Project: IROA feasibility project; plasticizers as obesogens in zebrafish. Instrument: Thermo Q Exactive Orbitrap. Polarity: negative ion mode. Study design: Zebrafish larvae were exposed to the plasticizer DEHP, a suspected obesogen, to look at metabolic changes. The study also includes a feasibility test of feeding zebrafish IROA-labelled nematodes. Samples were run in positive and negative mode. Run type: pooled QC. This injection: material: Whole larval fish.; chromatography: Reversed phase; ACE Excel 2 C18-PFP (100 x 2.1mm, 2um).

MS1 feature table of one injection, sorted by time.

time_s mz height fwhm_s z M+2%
132 237.002 2.6e4 2 - -
132 341.054 1.7e4 7 - -
133 126.987 3.4e4 3 - -
133 199.028 2.8e4 5 - -
133 308.960 2.3e4 3 - -
133 308.914 1.9e4 3 - -
133 313.036 1.7e4 1 - -
133 299.860 1.6e4 2 - -
133 214.950 1.5e4 4 - -
133 84.990 1.2e5 317 - -
133 194.927 1.1e5 3 - -
133 257.052 6.9e4 3 - -
133 94.980 4.4e4 5 - -
133 119.017 2.7e4 4 - -
133 166.966 2.4e4 3 - -
133 191.002 2.4e4 1 - -
133 226.928 2.3e4 2 - -
133 264.970 2.2e4 2 - -
133 208.937 2.2e4 2 - -
133 151.043 1.9e4 3 - -
133 300.951 1.9e4 1 - -
133 144.030 1.5e4 3 - -
133 300.997 1.5e4 2 - -
133 137.008 9.9e4 4 - -
133 203.000 6.6e4 4 - -
133 83.024 6.3e4 23 - -
133 382.960 4.9e4 3 - -
133 243.036 2.3e4 2 - -
133 263.001 1.9e4 3 - -
133 154.966 1.8e4 2 - -
133 184.994 1.5e4 2 - -
133 179.002 1.2e5 3 - -
133 133.014 8.6e4 5 - -
133 80.974 4.8e4 11 - -
133 152.986 4.5e4 3 - -
133 277.033 3.3e4 2 - -
133 222.958 2.9e4 2 - -
133 119.976 2.5e4 1 - -
133 103.040 2.4e4 7 - -
133 187.004 2.4e4 3 - -
133 331.053 2.1e4 2 - -
133 137.016 2.0e4 1 - -
133 79.956 1.6e4 3 - -
133 222.981 1.5e4 3 - -
134 209.012 1.2e5 3 - -
134 88.966 1.2e5 1 - -
134 287.063 7.9e4 3 - -
134 193.017 7.3e4 4 - -
134 125.950 7.0e4 3 - -
134 338.970 5.0e4 5 - -
134 147.012 4.3e4 3 - -
134 89.077 4.2e4 3 - -
134 91.022 3.6e4 3 - -
134 78.958 2.6e4 12 - -
134 115.015 2.4e4 27 - -
134 106.981 2.2e4 2 - -
134 110.992 2.1e4 3 - -
134 188.999 1.9e4 2 - -
134 99.020 1.7e4 2 - -
134 156.981 1.5e4 2 - -
134 105.019 1.2e5 5 - -
134 136.015 1.0e5 3 - -
134 77.006 9.3e4 3 - -
134 75.008 8.7e4 5 - -
134 103.003 7.4e4 5 - -
134 140.986 7.3e4 5 - -
134 198.074 5.9e4 4 - -
134 89.024 4.4e4 9 - -
134 114.019 4.1e4 11 - -
134 111.971 3.0e4 3 - -
134 112.955 2.6e4 4 - -
134 95.952 2.5e4 3 - -
134 118.980 2.4e4 2 - -
134 98.024 2.4e4 18 - -
134 98.955 2.2e4 3 - -
134 237.025 2.1e4 5 - -
134 130.998 2.0e4 2 - -
134 80.965 1.9e4 2 - -
134 344.987 1.8e4 2 - -
134 256.021 1.7e4 4 - -
134 388.976 1.6e4 3 - -
134 260.046 4.6e4 3 - -
134 198.894 3.3e4 5 - -
134 90.985 2.5e4 3 - -
134 101.007 2.1e4 9 - -
134 247.023 1.8e4 2 - -
134 122.037 1.5e4 3 - -
134 176.984 1.5e4 1 - -
134 136.011 1.5e4 3 - -
134 163.007 9.0e4 4 - -
134 103.022 7.2e4 3 - -
134 246.990 6.2e4 4 - -
134 123.037 5.7e4 3 - -
134 238.891 5.2e4 345 - -
134 148.991 3.5e4 3 - -
134 116.035 1.8e4 1 - -
135 211.002 4.6e4 4 - -
135 272.972 2.4e4 3 - -
135 156.994 1.7e4 4 - -
135 204.986 6.6e4 3 - -
135 118.992 2.5e4 51 - -
135 189.020 1.0e5 4 - -
135 248.975 2.4e4 1 - -
135 82.971 2.0e4 5 - -
135 111.020 1.6e4 3 - -
135 143.014 3.5e4 3 - -
136 219.893 2.8e4 3 - -
136 144.992 1.5e4 4 - -
136 227.020 3.2e4 3 - -
136 239.020 1.7e4 2 - -
136 183.032 1.5e4 1 - -
137 128.035 1.7e4 1 - -
137 219.949 1.8e4 2 - -
137 88.902 1.1e5 2 - -
137 286.934 2.1e4 2 - -
138 117.114 1.6e4 3 - -
139 229.963 2.0e4 1 - -
140 160.842 1.8e4 1 - -
140 206.972 1.9e4 1 - -
141 256.902 1.8e4 8 - -
141 374.912 2.7e4 11 - -
141 121.029 2.0e4 5 - -
141 242.907 1.6e4 4 - -
142 231.978 1.9e4 2 - -
142 231.932 1.5e4 8 - -
142 179.029 2.4e4 3 - -
142 202.941 7.0e4 236 - -
143 440.884 1.7e4 4 - -
143 162.988 1.6e4 10 - -
144 203.983 1.5e4 2 - -
144 308.930 1.9e4 4 - -
144 100.988 7.9e4 19 - -
145 230.975 2.0e4 3 - -
145 144.945 1.6e4 2 - -
145 88.899 1.4e5 1 - -
145 196.941 1.8e4 4 - -
145 219.949 2.0e4 4 - -
148 112.989 2.2e4 2 - -
148 246.944 2.9e4 28 - -
148 136.932 1.9e4 2 - -
148 344.880 1.8e4 5 - -
148 88.899 1.4e5 3 - -
148 127.015 1.7e4 4 - -
149 88.901 9.2e4 2 - -
149 530.879 2.5e4 17 - -
149 89.076 5.3e4 3 - -
150 238.878 2.1e4 2 - -
150 132.868 1.8e4 1 - -
151 208.917 2.9e4 16 - -
151 160.918 2.1e4 2 - -
151 270.107 2.8e4 3 - -
151 102.019 2.0e4 3 - -
151 230.975 1.8e4 2 - -
151 119.947 1.7e4 5 - -
151 140.150 8.0e4 4 - -
151 208.138 3.5e4 3 - -
151 89.074 1.4e5 1 - -
151 146.009 1.5e4 2 - -
152 89.011 1.4e5 4 - -
152 138.031 1.5e4 3 - -
152 322.898 4.9e4 216 - -
152 115.999 2.6e4 4 - -
152 310.917 1.7e4 5 - -
152 114.984 1.5e4 2 - -
152 148.954 5.9e4 11 - -
152 160.842 2.0e4 4 - -
153 117.019 2.0e4 2 - -
153 130.087 6.7e4 4 - -
153 266.065 6.9e4 4 - -
153 198.074 2.9e4 4 - -
153 260.045 2.2e4 3 - -
153 272.082 2.1e4 2 - -
153 282.037 1.8e4 3 - -
153 204.095 1.0e5 4 - -
153 221.941 3.8e4 12 - -
153 310.055 2.3e4 3 - -
153 222.936 2.8e4 16 - -
153 115.015 2.1e4 4 - -
154 88.901 1.2e5 2 - -
154 146.966 2.1e4 9 - -
154 211.981 1.8e4 5 - -
154 162.839 1.6e4 2 - -
154 334.053 2.3e4 1 - -
154 419.906 1.5e4 2 - -
155 269.854 1.7e4 1 - -
156 290.947 2.8e4 25 - -
156 318.829 1.6e4 3 - -
156 334.877 1.5e4 2 - -
156 198.894 2.5e4 1 - -
157 286.934 2.1e4 5 - -
157 298.916 2.4e4 9 - -
157 116.950 1.4e4 5 - -
157 100.988 8.8e4 36 - -
158 88.901 1.0e5 2 - -
158 196.941 1.8e4 3 - -
158 100.985 2.4e4 13 - -
159 112.989 1.7e4 2 - -
159 114.989 1.5e4 2 - -
160 91.995 1.6e4 11 - -
160 299.859 1.5e4 2 - -
